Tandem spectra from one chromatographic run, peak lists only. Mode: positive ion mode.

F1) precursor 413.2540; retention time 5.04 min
m/z & RA \\
100.110 & 7 \\
114.092 & 100 \\
115.094 & 9 \\
132.109 & 7 \\
148.120 & 8 \\
149.021 & 13 \\
155.129 & 13 \\
161.013 & 7 \\
182.157 & 7 \\
209.164 & 8 \\
220.187 & 11 \\
227.172 & 8 \\
228.158 & 26 \\
228.178 & 12 \\
251.215 & 21 \\
268.205 & 8 \\
268.215 & 8 \\
274.107 & 8 \\
297.256 & 7 \\
308.295 & 8 \\
310.287 & 8 \\
323.242 & 8 \\
341.241 & 14 \\
378.313 & 7 \\
384.209 & 9 \\
395.225 & 10 \\
396.260 & 7 \\
413.249 & 28 \\

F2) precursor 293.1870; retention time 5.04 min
m/z & RA \\
129.066 & 9 \\
165.141 & 12 \\
193.134 & 100 \\
194.138 & 10 \\
211.146 & 60 \\

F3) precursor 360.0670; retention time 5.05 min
m/z & RA \\
83.094 & 4 \\
110.973 & 8 \\
110.981 & 14 \\
115.011 & 6 \\
121.028 & 21 \\
149.024 & 100 \\
150.026 & 13 \\
154.968 & 11 \\
167.033 & 5 \\
187.032 & 10 \\
204.982 & 78 \\
204.994 & 12 \\
205.987 & 8 \\
207.065 & 52 \\
208.062 & 5 \\
229.044 & 4 \\
231.015 & 10 \\
258.992 & 28 \\
260.127 & 5 \\
263.024 & 11 \\
269.083 & 4 \\
277.158 & 6 \\
278.089 & 5 \\
278.154 & 12 \\
278.167 & 8 \\
279.165 & 5 \\
317.036 & 10 \\
342.139 & 4 \\

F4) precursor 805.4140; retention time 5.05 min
m/z & RA \\
424.177 & 1 \\
437.083 & 1 \\
569.204 & 1 \\
626.769 & 1 \\
769.367 & 1 \\
783.640 & 1 \\
789.574 & 1 \\
796.681 & 1 \\
805.418 & 100 \\

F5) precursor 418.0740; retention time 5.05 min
m/z & RA \\
112.112 & 15 \\
121.026 & 5 \\
121.031 & 6 \\
149.024 & 100 \\
150.029 & 5 \\
171.002 & 5 \\
204.980 & 17 \\
207.059 & 16 \\
207.069 & 24 \\
208.067 & 7 \\
229.050 & 5 \\
231.018 & 5 \\
258.990 & 9 \\
259.004 & 9 \\
263.019 & 11 \\
263.030 & 8 \\
281.034 & 4 \\
281.043 & 5 \\
317.034 & 13 \\
361.024 & 31 \\
362.036 & 5 \\
383.210 & 5 \\

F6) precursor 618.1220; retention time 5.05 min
m/z & RA \\
149.024 & 7 \\
207.067 & 17 \\
233.961 & 5 \\
277.984 & 6 \\
324.984 & 4 \\
341.979 & 14 \\
368.970 & 16 \\
385.973 & 100 \\
386.976 & 17 \\
399.987 & 6 \\
400.022 & 43 \\
401.025 & 8 \\
426.007 & 9 \\
427.010 & 4 \\
428.013 & 6 \\
444.018 & 6 \\

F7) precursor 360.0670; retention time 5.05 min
m/z & RA \\
110.975 & 6 \\
121.033 & 9 \\
149.023 & 100 \\
150.028 & 8 \\
154.967 & 8 \\
167.040 & 5 \\
204.980 & 60 \\
207.066 & 41 \\
207.077 & 7 \\
208.075 & 6 \\
213.007 & 9 \\
245.015 & 4 \\
258.983 & 7 \\
258.995 & 19 \\
262.103 & 4 \\
263.029 & 5 \\
277.159 & 4 \\
278.163 & 23 \\
279.140 & 7 \\
317.030 & 9 \\

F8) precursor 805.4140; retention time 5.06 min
m/z & RA \\
276.158 & 1 \\
381.120 & 1 \\
407.099 & 1 \\
421.103 & 1 \\
436.175 & 1 \\
451.183 & 1 \\
460.185 & 1 \\
476.687 & 1 \\
486.195 & 1 \\
525.161 & 1 \\
583.692 & 1 \\
593.785 & 2 \\
595.312 & 1 \\
595.936 & 1 \\
597.701 & 1 \\
602.311 & 1 \\
609.102 & 1 \\
630.289 & 1 \\
657.096 & 1 \\
671.342 & 1 \\
744.205 & 1 \\
765.708 & 1 \\
787.281 & 1 \\
788.260 & 1 \\
788.290 & 1 \\
789.192 & 1 \\
800.878 & 1 \\
805.418 & 100 \\

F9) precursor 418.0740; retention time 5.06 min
m/z & RA \\
112.113 & 5 \\
149.024 & 100 \\
150.023 & 5 \\
204.981 & 29 \\
207.065 & 50 \\
208.069 & 8 \\
229.045 & 7 \\
258.989 & 16 \\
263.025 & 22 \\
317.029 & 7 \\
321.067 & 5 \\
361.022 & 25 \\
383.204 & 5 \\
400.327 & 8 \\

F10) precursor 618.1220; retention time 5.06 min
m/z & RA \\
149.024 & 14 \\
207.064 & 9 \\
233.962 & 8 \\
265.112 & 5 \\
313.987 & 4 \\
341.984 & 17 \\
368.967 & 10 \\
385.972 & 100 \\
386.968 & 13 \\
386.985 & 8 \\
400.023 & 38 \\
401.029 & 8 \\
427.006 & 6 \\
437.076 & 5 \\
444.019 & 7 \\

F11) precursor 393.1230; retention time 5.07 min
m/z & RA \\
89.062 & 7 \\
112.114 & 7 \\
121.032 & 7 \\
146.100 & 7 \\
149.027 & 13 \\
192.103 & 5 \\
204.993 & 6 \\
207.061 & 6 \\
207.070 & 6 \\
215.054 & 80 \\
219.097 & 27 \\
229.050 & 6 \\
236.994 & 7 \\
241.046 & 12 \\
245.126 & 5 \\
273.097 & 100 \\
274.112 & 5 \\
277.137 & 7 \\
289.105 & 67 \\
289.123 & 9 \\
290.110 & 18 \\
294.111 & 9 \\
301.171 & 5 \\
312.124 & 24 \\
335.115 & 43 \\
336.121 & 9 \\
375.145 & 7 \\
376.157 & 7 \\

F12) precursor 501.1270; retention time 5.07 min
m/z & RA \\
149.025 & 31 \\
167.035 & 19 \\
204.982 & 14 \\
207.065 & 100 \\
258.990 & 4 \\
263.024 & 16 \\
265.110 & 24 \\
317.034 & 13 \\
321.064 & 12 \\
361.023 & 28 \\
362.027 & 5 \\
393.089 & 4 \\
419.069 & 10 \\
437.076 & 21 \\

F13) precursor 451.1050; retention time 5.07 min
m/z & RA \\
112.115 & 6 \\
115.101 & 5 \\
149.024 & 68 \\
167.038 & 5 \\
175.980 & 7 \\
204.962 & 4 \\
207.066 & 100 \\
208.070 & 15 \\
219.967 & 5 \\
220.951 & 18 \\
220.964 & 12 \\
223.121 & 10 \\
230.081 & 7 \\
235.007 & 6 \\
247.981 & 6 \\
248.059 & 5 \\
265.108 & 23 \\
266.118 & 9 \\
277.994 & 10 \\
278.982 & 6 \\
278.998 & 28 \\
288.054 & 5 \\
306.062 & 7 \\
337.034 & 6 \\
351.175 & 7 \\
368.146 & 7 \\
368.973 & 18 \\
434.229 & 4 \\

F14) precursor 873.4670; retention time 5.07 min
m/z & RA \\
628.316 & 1 \\
873.465 & 100 \\

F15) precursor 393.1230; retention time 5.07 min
m/z & RA \\
121.063 & 6 \\
149.021 & 8 \\
169.043 & 5 \\
202.068 & 5 \\
207.065 & 13 \\
215.052 & 44 \\
215.060 & 23 \\
219.096 & 16 \\
219.106 & 12 \\
229.049 & 10 \\
230.051 & 7 \\
245.118 & 5 \\
273.097 & 100 \\
273.155 & 6 \\
274.102 & 6 \\
277.151 & 5 \\
289.089 & 11 \\
289.106 & 49 \\
290.104 & 6 \\
290.113 & 9 \\
294.079 & 5 \\
294.116 & 5 \\
305.141 & 5 \\
312.125 & 28 \\
335.107 & 10 \\
335.120 & 10 \\
375.249 & 5 \\
376.223 & 5 \\

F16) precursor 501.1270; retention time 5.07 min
m/z & RA \\
149.024 & 36 \\
167.032 & 6 \\
204.982 & 15 \\
207.065 & 100 \\
208.067 & 9 \\
241.120 & 4 \\
258.994 & 8 \\
263.024 & 28 \\
265.109 & 24 \\
317.036 & 10 \\
321.069 & 14 \\
335.042 & 5 \\
354.199 & 5 \\
361.023 & 21 \\
362.023 & 6 \\
419.055 & 7 \\
419.070 & 7 \\
437.079 & 23 \\

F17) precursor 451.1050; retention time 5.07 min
m/z & RA \\
114.095 & 10 \\
121.033 & 13 \\
149.025 & 100 \\
167.044 & 10 \\
207.061 & 49 \\
207.073 & 71 \\
207.082 & 16 \\
208.070 & 14 \\
220.950 & 27 \\
229.052 & 9 \\
263.960 & 9 \\
265.105 & 48 \\
265.119 & 26 \\
278.997 & 42 \\
280.002 & 11 \\
303.145 & 26 \\
306.021 & 11 \\
306.118 & 12 \\
368.972 & 13 \\
370.129 & 29 \\
370.171 & 13 \\
370.182 & 12 \\
388.190 & 10 \\
408.297 & 11 \\
410.157 & 9 \\
415.286 & 11 \\
433.180 & 14 \\
434.270 & 9 \\

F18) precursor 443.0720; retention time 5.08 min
m/z & RA \\
142.120 & 15 \\
149.022 & 41 \\
149.030 & 13 \\
160.982 & 36 \\
171.018 & 11 \\
189.014 & 10 \\
200.100 & 10 \\
201.110 & 13 \\
207.067 & 64 \\
219.024 & 91 \\
229.049 & 100 \\
229.071 & 11 \\
230.069 & 8 \\
249.035 & 17 \\
251.038 & 8 \\
251.115 & 9 \\
269.036 & 67 \\
269.051 & 37 \\
277.071 & 8 \\
361.181 & 13 \\
362.111 & 10 \\
367.035 & 15 \\
367.049 & 20 \\
385.118 & 18 \\
399.919 & 16 \\
425.074 & 14 \\
425.091 & 13 \\
426.273 & 10 \\

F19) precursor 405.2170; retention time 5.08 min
m/z & RA \\
100.119 & 21 \\
111.044 & 14 \\
114.092 & 29 \\
121.024 & 12 \\
149.023 & 27 \\
150.027 & 13 \\
155.024 & 15 \\
155.034 & 45 \\
157.050 & 18 \\
163.076 & 11 \\
207.063 & 57 \\
213.071 & 55 \\
213.088 & 16 \\
214.077 & 31 \\
215.088 & 27 \\
215.161 & 12 \\
219.095 & 22 \\
231.088 & 22 \\
289.123 & 21 \\
289.140 & 11 \\
307.158 & 13 \\
315.136 & 17 \\
324.135 & 13 \\
332.803 & 11 \\
341.235 & 16 \\
365.194 & 100 \\
387.184 & 26 \\
388.175 & 14 \\

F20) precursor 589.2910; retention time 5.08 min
m/z & RA \\
89.064 & 45 \\
149.028 & 36 \\
180.128 & 32 \\
187.135 & 47 \\
207.066 & 67 \\
215.095 & 53 \\
229.153 & 48 \\
248.165 & 35 \\
265.106 & 60 \\
313.197 & 32 \\
348.772 & 100 \\
357.013 & 58 \\
378.335 & 40 \\
382.113 & 32 \\
386.658 & 63 \\
394.169 & 39 \\
410.241 & 34 \\
437.067 & 62 \\
442.233 & 32 \\
463.198 & 41 \\
490.209 & 47 \\
498.531 & 71 \\
517.342 & 50 \\
518.398 & 34 \\
535.345 & 59 \\
536.354 & 38 \\
567.272 & 38 \\
567.291 & 44 \\

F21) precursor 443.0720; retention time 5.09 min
m/z & RA \\
112.113 & 15 \\
116.990 & 13 \\
132.992 & 10 \\
142.124 & 19 \\
142.131 & 21 \\
149.024 & 50 \\
157.064 & 9 \\
160.981 & 85 \\
160.988 & 26 \\
207.063 & 54 \\
207.076 & 29 \\
211.000 & 23 \\
219.021 & 53 \\
219.032 & 29 \\
229.049 & 100 \\
229.072 & 12 \\
237.038 & 11 \\
263.017 & 12 \\
265.106 & 9 \\
266.214 & 14 \\
269.033 & 38 \\
269.043 & 74 \\
269.102 & 33 \\
353.263 & 13 \\
367.034 & 32 \\
367.070 & 10 \\
385.039 & 13 \\
425.083 & 27 \\

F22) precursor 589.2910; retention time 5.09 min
m/z & RA \\
87.045 & 30 \\
99.050 & 32 \\
99.076 & 23 \\
133.086 & 77 \\
142.117 & 45 \\
149.028 & 45 \\
157.057 & 27 \\
207.066 & 100 \\
228.102 & 22 \\
229.158 & 28 \\
240.188 & 27 \\
245.072 & 23 \\
370.220 & 23 \\
372.665 & 30 \\
449.251 & 32 \\
452.846 & 39 \\
466.076 & 25 \\
494.361 & 24 \\
537.097 & 25 \\
542.778 & 38 \\
549.138 & 26 \\
553.403 & 36 \\
567.788 & 47 \\
572.218 & 24 \\
572.377 & 26 \\
573.307 & 27 \\

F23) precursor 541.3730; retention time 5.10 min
m/z & RA \\
114.091 & 41 \\
115.101 & 4 \\
196.171 & 5 \\
207.062 & 5 \\
207.071 & 5 \\
210.154 & 8 \\
227.170 & 7 \\
227.181 & 9 \\
228.159 & 24 \\
279.215 & 5 \\
323.229 & 5 \\
340.257 & 6 \\
341.243 & 35 \\
358.272 & 5 \\
377.094 & 5 \\
392.150 & 9 \\
393.210 & 100 \\
394.212 & 8 \\
394.227 & 6 \\
396.329 & 5 \\
398.316 & 5 \\
410.304 & 10 \\
411.287 & 6 \\
459.167 & 7 \\
505.387 & 7 \\
523.384 & 26 \\
524.376 & 18 \\
524.396 & 10 \\

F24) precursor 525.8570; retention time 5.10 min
m/z & RA \\
114.091 & 100 \\
115.096 & 16 \\
196.170 & 20 \\
207.069 & 24 \\
210.149 & 47 \\
212.178 & 19 \\
227.175 & 44 \\
228.151 & 18 \\
228.165 & 63 \\
245.193 & 19 \\
268.214 & 60 \\
277.226 & 28 \\
323.232 & 18 \\
324.754 & 55 \\
325.258 & 39 \\
340.260 & 44 \\
340.758 & 22 \\
341.243 & 34 \\
381.292 & 45 \\
381.797 & 17 \\
389.804 & 28 \\
396.801 & 25 \\
397.802 & 29 \\
427.286 & 16 \\
435.335 & 19 \\
436.335 & 23 \\
444.831 & 23 \\
454.326 & 34 \\

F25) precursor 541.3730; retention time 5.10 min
m/z & RA \\
114.090 & 19 \\
114.097 & 7 \\
227.174 & 9 \\
228.160 & 15 \\
279.209 & 4 \\
323.232 & 4 \\
340.258 & 8 \\
340.278 & 4 \\
341.243 & 20 \\
341.263 & 5 \\
393.209 & 100 \\
394.212 & 18 \\
396.321 & 8 \\
410.302 & 7 \\
413.352 & 4 \\
446.163 & 5 \\
523.386 & 9 \\
524.393 & 7 \\
541.371 & 5 \\

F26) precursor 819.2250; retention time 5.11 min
m/z & RA \\
265.060 & 5 \\
297.143 & 4 \\
323.105 & 5 \\
421.103 & 100 \\
421.138 & 5 \\
422.107 & 11 \\
422.127 & 9 \\

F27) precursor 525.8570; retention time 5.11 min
m/z & RA \\
114.093 & 100 \\
209.169 & 15 \\
210.150 & 42 \\
223.144 & 14 \\
227.174 & 47 \\
228.165 & 35 \\
268.213 & 33 \\
268.226 & 38 \\
275.220 & 24 \\
276.730 & 22 \\
323.240 & 30 \\
324.756 & 55 \\
325.250 & 15 \\
325.262 & 18 \\
331.751 & 17 \\
340.257 & 31 \\
341.249 & 49 \\
381.297 & 42 \\
381.799 & 16 \\
388.278 & 38 \\
396.806 & 15 \\
439.365 & 19 \\
453.350 & 29 \\
453.839 & 39 \\
454.332 & 19 \\
507.333 & 16 \\
508.259 & 19 \\
517.377 & 29 \\

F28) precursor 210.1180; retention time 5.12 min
m/z & RA \\
55.059 & 6 \\
67.043 & 10 \\
80.052 & 8 \\
82.065 & 100 \\
83.072 & 12 \\
83.087 & 24 \\
92.052 & 6 \\
110.060 & 39 \\
110.068 & 8 \\
116.063 & 4 \\
125.060 & 6 \\
128.061 & 7 \\
128.067 & 4 \\
128.971 & 5 \\
153.066 & 7 \\
164.142 & 47 \\
192.142 & 5 \\
195.102 & 8 \\

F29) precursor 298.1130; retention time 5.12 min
m/z & RA \\
91.054 & 8 \\
93.072 & 5 \\
103.055 & 4 \\
119.049 & 21 \\
121.065 & 61 \\
122.071 & 5 \\
147.044 & 100 \\
148.048 & 6 \\
178.087 & 4 \\

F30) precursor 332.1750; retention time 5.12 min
m/z & RA \\
81.068 & 5 \\
83.088 & 10 \\
91.056 & 4 \\
98.024 & 100 \\
98.100 & 16 \\
99.032 & 7 \\
100.042 & 6 \\
113.061 & 7 \\
116.032 & 27 \\
116.039 & 34 \\
119.094 & 5 \\
139.042 & 5 \\
152.107 & 5 \\
156.067 & 27 \\
156.076 & 10 \\
160.992 & 6 \\
180.102 & 20 \\
180.112 & 5 \\
198.113 & 10 \\
204.980 & 31 \\
204.994 & 5 \\
216.003 & 7 \\
238.143 & 45 \\
238.155 & 21 \\
239.152 & 12 \\
249.113 & 4 \\
250.083 & 5 \\
314.226 & 5 \\

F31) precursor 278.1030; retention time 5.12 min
m/z & RA \\
173.052 & 7 \\
201.046 & 100 \\

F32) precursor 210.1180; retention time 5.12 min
m/z & RA \\
54.038 & 4 \\
55.058 & 12 \\
62.009 & 5 \\
65.037 & 5 \\
67.045 & 6 \\
80.048 & 11 \\
82.065 & 100 \\
83.086 & 11 \\
84.096 & 5 \\
92.048 & 7 \\
92.056 & 6 \\
110.059 & 46 \\
111.073 & 5 \\
151.035 & 5 \\
164.134 & 17 \\
164.147 & 76 \\
165.067 & 9 \\
181.088 & 4 \\
195.105 & 8 \\

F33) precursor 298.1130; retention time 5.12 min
m/z & RA \\
91.055 & 12 \\
103.058 & 5 \\
119.049 & 27 \\
121.064 & 66 \\
121.070 & 24 \\
147.043 & 100 \\
147.051 & 33 \\
148.048 & 6 \\

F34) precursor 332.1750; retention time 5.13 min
m/z & RA \\
83.085 & 14 \\
98.023 & 100 \\
98.029 & 89 \\
98.101 & 18 \\
100.041 & 6 \\
103.062 & 5 \\
113.062 & 29 \\
116.031 & 28 \\
116.039 & 15 \\
149.020 & 6 \\
152.105 & 5 \\
156.063 & 16 \\
160.992 & 8 \\
180.101 & 43 \\
181.103 & 7 \\
198.114 & 20 \\
204.983 & 56 \\
206.842 & 8 \\
209.984 & 6 \\
213.102 & 5 \\
216.107 & 9 \\
238.144 & 96 \\
239.147 & 20 \\
250.087 & 8 \\
256.151 & 12 \\
256.165 & 6 \\
314.227 & 6 \\
315.205 & 6 \\

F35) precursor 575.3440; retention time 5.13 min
m/z & RA \\
89.059 & 23 \\
133.086 & 59 \\
149.018 & 10 \\
149.024 & 8 \\
149.033 & 10 \\
167.030 & 28 \\
167.040 & 18 \\
177.112 & 8 \\
198.030 & 5 \\
198.039 & 7 \\
207.065 & 47 \\
207.077 & 7 \\
208.070 & 7 \\
218.049 & 6 \\
225.077 & 8 \\
227.058 & 5 \\
239.148 & 10 \\
256.077 & 21 \\
265.107 & 20 \\
337.020 & 17 \\
395.065 & 10 \\
413.072 & 100 \\
414.072 & 30 \\
414.089 & 7 \\
435.153 & 6 \\
435.659 & 6 \\
453.101 & 6 \\
471.119 & 15 \\

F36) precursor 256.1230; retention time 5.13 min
m/z & RA \\
59.050 & 21 \\
69.032 & 12 \\
80.050 & 12 \\
83.050 & 12 \\
83.085 & 99 \\
85.033 & 24 \\
87.048 & 25 \\
88.040 & 25 \\
88.048 & 41 \\
98.024 & 50 \\
98.028 & 18 \\
99.009 & 35 \\
99.014 & 15 \\
100.109 & 20 \\
111.044 & 100 \\
129.058 & 57 \\
137.055 & 32 \\
142.122 & 54 \\
150.054 & 13 \\
152.078 & 22 \\
157.046 & 50 \\
157.053 & 90 \\
158.051 & 11 \\
168.051 & 12 \\
170.122 & 20 \\
171.124 & 17 \\
173.019 & 12 \\
238.157 & 13 \\

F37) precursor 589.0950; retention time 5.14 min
m/z & RA \\
89.060 & 5 \\
99.047 & 6 \\
103.038 & 11 \\
133.082 & 6 \\
133.090 & 5 \\
149.023 & 11 \\
157.054 & 14 \\
207.059 & 8 \\
207.069 & 13 \\
252.098 & 5 \\
265.110 & 6 \\
357.019 & 100 \\
358.024 & 15 \\
375.024 & 7 \\
393.086 & 7 \\
393.099 & 14 \\
397.045 & 12 \\
397.059 & 13 \\
415.063 & 16 \\
437.081 & 77 \\
437.108 & 8 \\
438.087 & 16 \\
455.092 & 67 \\
456.100 & 9 \\
458.824 & 6 \\
517.231 & 4 \\
571.295 & 5 \\
572.265 & 6 \\

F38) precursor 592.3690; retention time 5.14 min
m/z & RA \\
89.062 & 20 \\
99.084 & 6 \\
133.086 & 64 \\
143.104 & 8 \\
149.025 & 38 \\
167.033 & 49 \\
177.112 & 19 \\
178.116 & 6 \\
207.066 & 100 \\
208.071 & 11 \\
225.075 & 20 \\
239.154 & 9 \\
265.101 & 11 \\
265.118 & 9 \\
265.175 & 6 \\
266.112 & 6 \\
278.989 & 17 \\
280.002 & 8 \\
280.997 & 8 \\
337.226 & 7 \\
360.034 & 6 \\
369.983 & 6 \\
445.022 & 32 \\
445.044 & 12 \\
446.018 & 6 \\
505.063 & 7 \\
575.365 & 22 \\
576.366 & 11 \\

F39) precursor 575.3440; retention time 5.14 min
m/z & RA \\
89.057 & 9 \\
89.063 & 6 \\
99.079 & 7 \\
112.116 & 6 \\
133.083 & 26 \\
133.090 & 18 \\
149.023 & 16 \\
167.034 & 35 \\
177.118 & 7 \\
198.034 & 9 \\
207.067 & 65 \\
208.076 & 6 \\
225.072 & 10 \\
239.153 & 6 \\
247.056 & 6 \\
256.075 & 17 \\
265.107 & 32 \\
337.019 & 11 \\
355.029 & 7 \\
413.071 & 100 \\
413.099 & 6 \\
414.076 & 28 \\
453.106 & 8 \\
471.107 & 12 \\
471.122 & 13 \\
493.313 & 6 \\
529.172 & 7 \\
575.342 & 13 \\

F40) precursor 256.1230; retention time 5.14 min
m/z & RA \\
55.053 & 14 \\
71.015 & 26 \\
83.085 & 56 \\
83.092 & 19 \\
85.029 & 21 \\
87.040 & 16 \\
87.044 & 19 \\
88.039 & 22 \\
88.046 & 23 \\
99.016 & 13 \\
100.123 & 11 \\
105.032 & 18 \\
111.043 & 98 \\
111.049 & 52 \\
128.064 & 12 \\
129.054 & 21 \\
129.066 & 19 \\
139.039 & 16 \\
142.120 & 23 \\
152.070 & 12 \\
157.049 & 100 \\
167.069 & 16 \\
170.116 & 37 \\
173.109 & 17 \\
174.098 & 17 \\
211.066 & 15 \\
238.091 & 13 \\
240.107 & 11 \\

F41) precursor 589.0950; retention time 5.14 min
m/z & RA \\
89.060 & 4 \\
89.064 & 6 \\
133.082 & 13 \\
133.090 & 8 \\
149.022 & 4 \\
149.031 & 10 \\
150.031 & 5 \\
177.112 & 6 \\
207.065 & 8 \\
215.097 & 5 \\
230.050 & 7 \\
265.110 & 6 \\
268.070 & 4 \\
279.149 & 5 \\
357.019 & 100 \\
358.021 & 7 \\
358.036 & 5 \\
375.025 & 4 \\
393.090 & 7 \\
397.051 & 10 \\
415.064 & 27 \\
437.077 & 64 \\
437.092 & 28 \\
438.083 & 20 \\
448.179 & 6 \\
455.094 & 67 \\
456.096 & 12 \\
519.693 & 4 \\

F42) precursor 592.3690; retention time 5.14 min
m/z & RA \\
89.063 & 8 \\
133.085 & 47 \\
133.094 & 14 \\
149.023 & 51 \\
167.034 & 42 \\
177.114 & 21 \\
207.068 & 100 \\
208.065 & 7 \\
239.147 & 9 \\
239.160 & 8 \\
265.107 & 8 \\
278.990 & 10 \\
279.003 & 20 \\
280.995 & 11 \\
283.128 & 8 \\
319.220 & 11 \\
367.010 & 9 \\
367.080 & 7 \\
368.971 & 21 \\
407.266 & 9 \\
409.267 & 7 \\
427.014 & 7 \\
445.026 & 16 \\
446.028 & 15 \\
447.030 & 17 \\
542.282 & 11 \\
575.375 & 23 \\
592.376 & 33 \\

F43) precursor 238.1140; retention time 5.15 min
m/z & RA \\
70.030 & 19 \\
79.054 & 15 \\
83.087 & 15 \\
98.023 & 100 \\
98.099 & 29 \\
100.033 & 15 \\
100.041 & 16 \\
109.101 & 20 \\
110.066 & 15 \\
111.078 & 20 \\
126.133 & 31 \\
138.978 & 19 \\
147.995 & 14 \\
149.033 & 11 \\
152.113 & 50 \\
156.074 & 13 \\
160.108 & 14 \\
164.078 & 20 \\
166.075 & 13 \\
181.082 & 14 \\
182.100 & 18 \\
194.102 & 26 \\
196.115 & 28 \\
198.058 & 10 \\
202.081 & 13 \\
208.105 & 21 \\
222.141 & 11 \\
223.136 & 20 \\

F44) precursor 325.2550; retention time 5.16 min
m/z & RA \\
208.169 & 100 \\
209.172 & 11 \\
225.195 & 5 \\
226.181 & 31 \\
243.205 & 6 \\

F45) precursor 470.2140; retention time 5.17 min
m/z & RA \\
114.091 & 85 \\
123.086 & 27 \\
149.027 & 100 \\
177.063 & 28 \\
199.083 & 22 \\
207.064 & 76 \\
207.076 & 32 \\
208.069 & 34 \\
211.088 & 24 \\
223.146 & 29 \\
228.157 & 25 \\
228.167 & 23 \\
229.089 & 45 \\
241.074 & 27 \\
245.185 & 21 \\
253.121 & 32 \\
268.217 & 63 \\
277.091 & 25 \\
283.241 & 27 \\
296.149 & 45 \\
301.078 & 23 \\
324.754 & 54 \\
325.759 & 44 \\
326.290 & 27 \\
333.264 & 27 \\
335.216 & 22 \\
354.182 & 31 \\
371.097 & 45 \\

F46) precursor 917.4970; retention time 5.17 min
m/z & RA \\
73.027 & 1 \\
212.147 & 1 \\
426.170 & 1 \\
492.111 & 1 \\
512.937 & 1 \\
514.211 & 1 \\
521.122 & 1 \\
523.082 & 1 \\
600.208 & 1 \\
613.834 & 1 \\
651.860 & 1 \\
722.170 & 1 \\
722.308 & 1 \\
730.715 & 1 \\
767.097 & 1 \\
769.326 & 1 \\
794.397 & 1 \\
826.748 & 1 \\
874.430 & 1 \\
880.139 & 1 \\
901.180 & 1 \\
908.269 & 1 \\
912.223 & 1 \\
917.493 & 100 \\

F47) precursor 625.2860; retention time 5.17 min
m/z & RA \\
112.119 & 29 \\
207.065 & 56 \\
219.105 & 27 \\
229.163 & 30 \\
247.149 & 40 \\
282.068 & 22 \\
305.227 & 30 \\
321.145 & 46 \\
340.235 & 25 \\
342.197 & 24 \\
352.226 & 27 \\
376.069 & 26 \\
456.245 & 24 \\
464.656 & 24 \\
469.323 & 22 \\
477.228 & 100 \\
489.236 & 24 \\
493.170 & 22 \\
509.122 & 21 \\
515.786 & 27 \\
528.036 & 23 \\
531.787 & 27 \\
559.180 & 24 \\
562.157 & 29 \\
567.299 & 30 \\
568.115 & 30 \\
581.303 & 26 \\
582.117 & 30 \\

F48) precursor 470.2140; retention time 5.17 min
m/z & RA \\
113.112 & 27 \\
114.093 & 83 \\
115.098 & 29 \\
126.054 & 26 \\
149.029 & 24 \\
204.983 & 35 \\
207.066 & 78 \\
211.134 & 25 \\
212.166 & 39 \\
228.158 & 61 \\
228.174 & 26 \\
229.087 & 28 \\
245.184 & 24 \\
268.212 & 100 \\
268.713 & 30 \\
324.751 & 50 \\
325.253 & 37 \\
333.780 & 38 \\
354.184 & 24 \\
358.077 & 45 \\
358.279 & 24 \\
371.099 & 31 \\
372.260 & 38 \\
435.336 & 66 \\
452.271 & 44 \\
453.185 & 43 \\
453.221 & 43 \\
453.256 & 25 \\

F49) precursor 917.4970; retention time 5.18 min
m/z & RA \\
112.114 & 1 \\
344.166 & 1 \\
369.152 & 1 \\
435.720 & 1 \\
469.123 & 1 \\
563.120 & 1 \\
564.159 & 1 \\
576.305 & 1 \\
615.126 & 1 \\
650.282 & 1 \\
657.417 & 1 \\
686.229 & 1 \\
688.222 & 1 \\
701.224 & 1 \\
782.278 & 1 \\
789.249 & 1 \\
792.396 & 3 \\
843.759 & 1 \\
871.309 & 2 \\
874.347 & 1 \\
883.371 & 1 \\
895.229 & 1 \\
901.409 & 1 \\
902.393 & 1 \\
905.472 & 1 \\
908.245 & 1 \\
911.772 & 1 \\
917.492 & 100 \\

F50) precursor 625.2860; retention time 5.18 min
m/z & RA \\
121.066 & 2 \\
190.136 & 2 \\
199.066 & 3 \\
207.066 & 2 \\
265.107 & 5 \\
266.111 & 3 \\
305.222 & 4 \\
342.055 & 2 \\
344.120 & 3 \\
352.172 & 2 \\
384.999 & 3 \\
402.186 & 2 \\
417.166 & 4 \\
428.215 & 2 \\
460.236 & 3 \\
477.214 & 2 \\
477.236 & 4 \\
506.110 & 2 \\
540.152 & 3 \\
562.298 & 3 \\
563.318 & 3 \\
567.283 & 2 \\
567.309 & 5 \\
602.939 & 5 \\
603.355 & 5 \\
607.344 & 2 \\
608.365 & 3 \\
625.288 & 100 \\

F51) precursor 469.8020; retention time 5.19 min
m/z & RA \\
114.092 & 100 \\
115.095 & 11 \\
149.022 & 13 \\
155.127 & 16 \\
207.068 & 30 \\
209.164 & 19 \\
210.153 & 14 \\
212.178 & 28 \\
220.186 & 14 \\
228.161 & 49 \\
229.089 & 29 \\
268.216 & 85 \\
268.715 & 15 \\
276.721 & 22 \\
276.732 & 16 \\
299.107 & 14 \\
320.145 & 14 \\
322.252 & 11 \\
323.239 & 16 \\
323.256 & 11 \\
324.751 & 22 \\
354.197 & 13 \\
371.094 & 16 \\
427.219 & 12 \\
429.053 & 11 \\
435.324 & 16 \\
436.339 & 17 \\
456.383 & 14 \\

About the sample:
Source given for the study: cover crops
Preparation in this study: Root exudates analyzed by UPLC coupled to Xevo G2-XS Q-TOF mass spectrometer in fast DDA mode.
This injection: material: root exudate
Title: CoverCrop RootExudates LCMS/MS DDA
